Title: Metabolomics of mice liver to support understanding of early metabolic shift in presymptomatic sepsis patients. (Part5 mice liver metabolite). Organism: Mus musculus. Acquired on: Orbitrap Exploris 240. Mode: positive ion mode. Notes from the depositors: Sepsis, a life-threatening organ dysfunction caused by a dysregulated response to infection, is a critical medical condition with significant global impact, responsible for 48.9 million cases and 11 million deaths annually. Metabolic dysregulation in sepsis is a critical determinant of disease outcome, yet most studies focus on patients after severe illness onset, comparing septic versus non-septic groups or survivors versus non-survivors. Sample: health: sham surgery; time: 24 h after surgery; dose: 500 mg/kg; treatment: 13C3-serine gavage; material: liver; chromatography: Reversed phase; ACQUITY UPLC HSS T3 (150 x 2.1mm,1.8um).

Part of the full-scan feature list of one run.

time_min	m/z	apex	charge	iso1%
6.90	200.128	1.1e6	-	-
6.90	736.898	1.0e6	2	46
6.90	465.269	9.1e5	-	-
6.90	737.148	8.4e5	-	-
6.90	781.092	6.3e5	-	-
6.90	582.994	5.6e5	-	-
6.90	571.319	5.6e5	-	-
6.90	594.807	5.4e5	2	102
6.90	736.648	5.3e5	-	-
6.90	718.722	4.9e5	3	90
6.90	761.090	4.1e5	3	135
6.90	741.906	4.1e5	-	-
6.90	632.329	3.9e5	-	-
6.90	677.367	3.6e5	-	-
6.90	763.441	3.6e5	-	-
6.90	795.437	2.9e5	-	-
6.90	768.450	1.8e5	-	-
6.91	708.715	1.2e6	3	106
6.91	696.869	1.1e6	2	83
6.91	316.223	9.4e5	-	-
6.91	756.399	5.0e5	-	-
6.91	819.834	4.0e5	-	-
6.91	788.449	2.8e5	-	-
6.91	95.085	2.8e5	-	-
6.91	920.208	2.6e5	-	-
6.91	698.374	2.4e5	-	-
6.92	556.758	1.6e6	2	62
6.92	489.365	1.5e6	-	-
6.92	722.422	1.3e6	2	80
6.92	636.692	7.3e5	3	88
6.92	331.163	7.3e5	-	-
6.92	696.437	5.0e5	-	-
6.92	589.067	4.4e5	-	-
6.92	478.264	3.3e5	-	-
6.92	858.450	3.1e5	-	-
6.92	725.716	3.0e5	-	-
6.92	764.709	2.7e5	-	-
6.92	792.745	2.6e5	-	-
6.92	395.226	2.2e5	-	-
6.92	814.437	2.0e5	-	-
6.93	463.726	9.4e5	-	-
6.93	402.266	8.1e5	-	-
6.93	362.211	8.0e5	-	-
6.93	528.248	5.6e5	-	-
6.93	374.229	4.3e5	-	-
6.93	72.081	3.8e5	-	-
6.93	792.414	3.7e5	-	-
6.93	536.316	3.6e5	-	-
6.94	399.260	1.5e6	1	17
6.94	831.794	1.3e6	-	-
6.94	360.213	1.2e6	-	-
6.94	812.756	1.1e6	3	83
6.94	343.165	9.9e5	-	-
6.94	276.181	9.3e5	-	-
6.94	863.429	8.7e5	3	132
6.94	332.218	8.1e5	-	-
6.94	564.300	6.7e5	-	-
6.94	421.243	6.1e5	-	-
6.94	435.260	5.6e5	-	-
6.94	717.149	4.7e5	-	-
6.94	624.097	4.2e5	-	-
6.94	498.804	3.6e5	-	-
6.94	503.228	2.3e5	-	-
6.94	187.126	1.6e5	-	-
6.95	586.322	9.6e5	-	-
6.95	760.449	7.8e5	-	-
6.95	878.479	7.4e5	2	72
6.95	640.089	7.0e5	-	-
6.95	734.909	7.0e5	2	67
6.95	735.159	4.8e5	-	-
6.95	540.213	4.4e5	-	-
6.95	890.020	4.2e5	-	-
6.95	227.175	4.0e5	-	-
6.95	507.636	3.7e5	-	-
6.96	798.164	1.6e6	2	149
6.96	768.953	1.3e6	2	54
6.96	769.203	1.1e6	-	-
6.96	639.134	7.5e5	-	-
6.96	853.117	4.5e5	-	-
6.96	803.912	4.1e5	-	-
6.96	380.218	3.6e5	-	-
6.96	933.524	3.6e5	-	-
6.96	789.761	3.4e5	-	-
6.96	115.075	2.2e5	-	-
6.97	301.152	1.6e6	-	-
6.97	180.102	1.1e6	-	-
6.97	771.155	1.1e6	2	50
6.97	771.403	1.0e6	-	-
6.97	933.347	8.7e5	-	-
6.97	933.406	8.5e5	-	-
6.97	514.324	8.0e5	-	-
6.97	719.927	4.9e5	-	-
6.97	638.933	4.9e5	-	-
6.97	769.704	4.0e5	-	-
6.97	639.334	3.6e5	-	-
6.97	933.582	3.5e5	-	-
6.97	752.746	2.7e5	3	130
6.99	346.234	1.3e6	-	-
6.99	415.292	7.3e5	-	-
6.99	401.262	5.9e5	-	-
6.99	350.208	5.6e5	-	-
6.99	933.287	4.9e5	-	-
6.99	696.394	4.8e5	2	113
6.99	933.465	4.7e5	-	-
6.99	696.646	4.5e5	-	-
6.99	933.639	3.4e5	-	-
7.00	537.838	1.9e6	2	54
7.00	763.172	1.8e6	-	-
7.00	902.020	1.5e6	-	-
7.00	827.185	1.5e6	-	-
7.00	763.709	1.1e6	-	-
7.00	618.888	1.1e6	2	68
7.00	320.207	1.0e6	-	-
7.00	902.200	8.9e5	-	-
7.00	901.747	8.7e5	-	-
7.00	724.424	6.7e5	2	75
7.00	709.090	4.9e5	-	-
7.00	437.274	2.4e5	-	-
7.00	765.250	2.1e5	-	-
7.01	901.928	1.8e6	-	-
7.01	708.803	1.7e6	-	-
7.01	763.556	1.6e6	-	-
7.01	763.634	1.6e6	-	-
7.01	823.795	1.6e6	3	161
7.01	366.237	1.3e6	-	-
7.01	902.109	1.2e6	-	-
7.01	901.838	1.2e6	-	-
7.01	827.267	1.1e6	-	-
7.01	826.603	1.1e6	-	-
7.01	709.018	9.4e5	-	-
7.01	708.873	8.2e5	-	-
7.01	708.731	7.9e5	-	-
7.01	708.945	7.1e5	-	-
7.01	665.374	6.8e5	3	107
7.01	902.293	6.3e5	-	-
7.01	901.657	6.2e5	-	-
7.01	724.673	4.7e5	-	-
7.01	213.160	4.5e5	-	-
7.01	828.601	3.8e5	3	110
7.01	767.628	3.8e5	-	-
7.01	828.762	3.4e5	-	-
7.01	826.519	3.4e5	-	-
7.01	765.091	3.1e5	-	-
7.01	666.376	2.4e5	-	-
7.01	762.090	1.9e5	-	-
7.02	627.551	1.7e6	-	-
7.02	627.751	1.0e6	-	-
7.02	522.792	7.6e5	-	-
7.02	417.250	7.3e5	-	-
7.02	753.407	7.2e5	2	69
7.02	423.275	6.2e5	-	-
7.02	762.402	4.8e5	-	-
7.02	197.078	4.3e5	-	-
7.02	846.094	3.8e5	-	-
7.02	317.125	3.3e5	-	-
7.02	625.857	3.2e5	-	-
7.02	789.182	3.2e5	-	-
7.02	724.543	3.1e5	-	-
7.02	767.245	2.8e5	-	-
7.02	95.085	2.0e5	-	-
7.03	783.434	1.7e6	2	151
7.03	626.949	1.4e6	1	31
7.03	563.810	8.5e5	-	-
7.03	441.308	4.3e5	-	-
7.03	801.413	4.2e5	-	-
7.03	845.892	3.5e5	-	-
7.03	522.625	3.5e5	3	152
7.03	767.393	2.3e5	-	-
7.04	630.354	1.4e6	-	-
7.04	509.074	1.3e6	-	-
7.04	786.939	1.1e6	1	80
7.04	509.274	1.1e6	-	-
7.04	398.208	1.1e6	-	-
7.04	629.752	9.7e5	1	33
7.04	508.873	8.4e5	-	-
7.04	630.554	8.2e5	-	-
7.04	445.288	8.0e5	-	-
7.04	662.824	7.7e5	-	-
7.04	525.295	7.4e5	-	-
7.04	299.140	7.2e5	-	-
7.04	641.586	6.8e5	-	-
7.04	641.836	6.4e5	-	-
7.04	529.832	5.3e5	-	-
7.04	675.380	4.6e5	3	93
7.04	509.475	4.4e5	-	-
7.04	486.771	3.4e5	-	-
7.04	846.293	2.8e5	-	-
7.04	861.461	1.6e5	-	-
7.05	593.087	8.6e5	-	-
7.05	790.112	6.8e5	3	125
7.05	203.121	6.6e5	-	-
7.05	525.128	5.0e5	3	66
7.05	213.110	3.1e5	-	-
7.05	792.938	2.6e5	-	-
7.05	183.102	2.4e5	-	-
7.06	582.334	1.4e6	2	77
7.06	346.234	7.8e5	-	-
7.06	467.302	7.0e5	-	-
7.06	378.239	3.2e5	-	-
7.06	141.091	1.9e5	-	-
